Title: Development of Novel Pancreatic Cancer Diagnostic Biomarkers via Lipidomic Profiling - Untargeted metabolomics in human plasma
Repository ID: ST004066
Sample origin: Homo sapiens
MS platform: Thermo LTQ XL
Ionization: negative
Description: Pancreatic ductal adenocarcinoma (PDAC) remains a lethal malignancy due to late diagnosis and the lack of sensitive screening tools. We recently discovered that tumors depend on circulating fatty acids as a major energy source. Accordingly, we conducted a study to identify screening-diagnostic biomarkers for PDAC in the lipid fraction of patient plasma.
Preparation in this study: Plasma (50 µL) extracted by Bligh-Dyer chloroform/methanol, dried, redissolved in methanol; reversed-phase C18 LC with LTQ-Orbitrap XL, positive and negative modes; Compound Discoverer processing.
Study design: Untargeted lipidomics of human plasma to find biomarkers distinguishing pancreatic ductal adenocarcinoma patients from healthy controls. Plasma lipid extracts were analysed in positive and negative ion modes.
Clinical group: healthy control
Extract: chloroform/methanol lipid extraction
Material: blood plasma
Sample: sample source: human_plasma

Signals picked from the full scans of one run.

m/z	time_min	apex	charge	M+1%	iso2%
581.5	7.67	2.5e4	-	-	-
381.4	7.67	2.4e4	-	-	-
103.0	7.68	2.9e4	-	-	-
293.2	7.68	2.3e4	-	-	-
91.0	7.75	2.8e4	-	-	-
812.6	7.75	2.4e4	-	-	-
138.0	7.75	1.8e4	-	-	-
239.1	7.75	1.4e4	-	-	-
816.6	7.76	2.1e4	-	-	-
838.6	7.78	1.3e4	-	-	-
775.6	7.79	7.1e4	1	47	-
778.6	7.86	2.9e4	1	42	-
878.6	7.87	3.2e4	1	48	-
145.8	7.94	9.8e3	-	-	-
804.6	7.98	1.8e5	1	48	12
115.2	7.98	1.1e4	-	-	-
233.2	8.03	1.2e4	-	-	-
854.6	8.13	6.9e4	1	50	14
766.5	8.13	1.2e4	-	-	-
113.0	8.16	1.6e5	-	-	-
138.0	8.16	1.3e4	-	-	-
181.0	8.16	1.1e4	-	-	-
831.6	8.27	7.4e4	1	30	-
830.6	8.32	1.5e5	-	-	-
742.5	8.32	1.0e4	-	-	-
103.0	8.35	3.5e4	-	-	-
129.0	8.35	3.4e4	-	-	-
111.0	8.39	2.7e4	-	-	-
250.1	8.40	7.2e4	-	-	-
774.5	8.42	1.1e4	-	-	-
115.2	8.44	1.3e4	-	-	-
131.1	8.50	1.4e4	-	-	-
175.0	8.53	1.4e4	-	-	-
249.0	8.54	4.7e4	-	-	-
316.9	8.54	1.5e4	-	-	-
219.0	8.56	1.4e4	-	-	-
229.2	8.56	1.1e4	-	-	-
750.5	8.61	2.3e4	1	51	-
856.6	8.72	5.9e4	1	49	-
138.0	8.77	2.2e4	-	-	-
239.0	8.77	1.5e4	-	-	-
91.0	8.78	1.6e4	-	-	-
159.1	8.81	2.1e4	-	-	-
229.2	8.82	1.2e4	-	-	-
181.0	8.84	8.3e4	-	-	-
201.1	8.87	1.6e4	-	-	-
103.0	8.88	3.1e4	-	-	-
130.0	8.88	2.2e4	-	-	-
726.5	8.88	1.6e4	-	-	-
249.0	8.93	8.2e4	-	-	-
316.9	8.93	3.1e4	-	-	-
157.0	8.93	2.4e4	-	-	-
241.1	8.93	1.1e4	-	-	-
175.0	8.99	1.2e4	-	-	-
803.6	9.04	8.4e4	1	48	-
832.6	9.25	5.9e4	1	51	-
829.6	9.25	3.2e4	1	53	-
111.0	9.29	2.8e4	-	-	-
91.0	9.31	1.4e4	-	-	-
855.7	9.36	4.6e4	1	55	-
638.6	9.46	2.4e4	-	-	-
219.0	9.46	1.1e4	-	-	-
131.1	9.50	1.3e4	-	-	-
215.2	9.62	1.5e4	-	-	-
229.2	9.63	1.4e4	-	-	-
664.6	9.69	1.5e4	-	-	-
690.6	9.77	2.2e4	-	-	-
817.6	9.79	2.1e4	-	-	-
215.2	9.86	1.3e4	-	-	-
384.9	9.98	1.7e4	-	-	-
105.0	9.98	1.6e4	-	-	-
306.9	9.98	1.4e4	-	-	-
843.7	10.09	1.7e4	-	-	-
113.0	10.20	6.9e5	-	-	-
181.0	10.20	1.4e5	-	-	-
103.0	10.20	6.8e4	-	-	-
173.1	10.20	5.6e4	-	-	-
130.0	10.20	5.0e4	-	-	-
187.1	10.20	3.0e4	-	-	-
145.1	10.20	2.5e4	-	-	-
157.0	10.20	2.5e4	-	-	-
105.0	10.20	2.4e4	-	-	-
201.1	10.20	2.2e4	-	-	-
344.0	10.20	2.0e4	-	-	-
229.2	10.20	1.9e4	-	-	-
293.2	10.20	1.7e4	-	-	-
170.9	10.29	2.0e4	-	-	-
249.0	10.30	1.7e5	-	-	-
316.9	10.30	7.5e4	-	-	-
238.9	10.30	3.8e4	-	-	-
384.9	10.30	2.7e4	-	-	-
306.9	10.30	2.3e4	-	-	-
159.1	10.30	2.3e4	-	-	-
243.0	10.30	1.7e4	-	-	-
227.0	10.44	1.6e4	-	-	-
344.0	10.44	1.4e4	-	-	-
175.0	10.45	3.1e4	-	-	-
831.7	10.58	5.3e4	1	53	-
857.7	10.64	5.8e4	1	51	-
91.0	10.68	2.3e4	-	-	-
